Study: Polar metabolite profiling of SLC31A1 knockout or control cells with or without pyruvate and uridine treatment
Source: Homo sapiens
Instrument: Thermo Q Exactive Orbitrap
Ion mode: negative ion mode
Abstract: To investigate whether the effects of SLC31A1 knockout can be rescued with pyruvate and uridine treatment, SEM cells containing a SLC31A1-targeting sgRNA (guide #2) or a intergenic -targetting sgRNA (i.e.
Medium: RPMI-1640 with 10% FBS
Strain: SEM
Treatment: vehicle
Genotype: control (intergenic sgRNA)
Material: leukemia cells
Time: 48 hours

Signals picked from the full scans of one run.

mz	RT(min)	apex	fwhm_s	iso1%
251.483	2.90	8.4e4	3	-
137.997	2.90	8.3e4	8	-
146.025	2.90	7.9e4	9	-
224.002	2.90	7.5e4	8	-
178.984	2.92	4.6e5	21	-
378.989	2.92	3.3e5	26	-
166.985	2.92	1.8e5	59	-
163.052	2.92	1.5e5	38	-
224.987	2.92	1.3e5	24	-
149.003	2.92	1.3e5	6	-
253.047	2.92	1.2e5	13	-
223.025	2.92	1.1e5	4	-
143.072	2.92	1.1e5	12	-
204.981	2.92	1.1e5	11	-
142.051	2.92	9.3e4	8	-
196.007	2.95	9.5e4	9	-
171.067	2.95	9.1e4	35	-
411.964	2.97	9.0e5	18	-
166.999	2.97	4.2e5	18	-
138.968	2.97	2.1e5	6	-
186.005	2.97	1.9e5	18	-
381.013	2.97	9.9e4	7	-
88.988	2.97	8.3e4	9	-
236.002	2.97	7.5e4	10	-
413.030	2.99	8.2e4	9	-
124.991	3.00	1.4e6	15	-
167.994	3.00	1.2e6	18	-
155.986	3.00	9.4e5	28	-
154.015	3.00	3.6e5	27	-
462.901	3.00	1.9e5	24	-
94.996	3.00	1.5e5	6	-
151.001	3.00	1.3e5	8	-
145.051	3.00	1.0e5	16	-
164.036	3.00	8.6e4	6	-
151.964	3.02	8.0e5	33	-
106.996	3.02	1.7e5	10	-
143.035	3.02	8.1e4	11	-
398.002	3.04	1.3e5	22	-
169.014	3.05	4.3e5	16	-
153.988	3.05	2.0e5	10	-
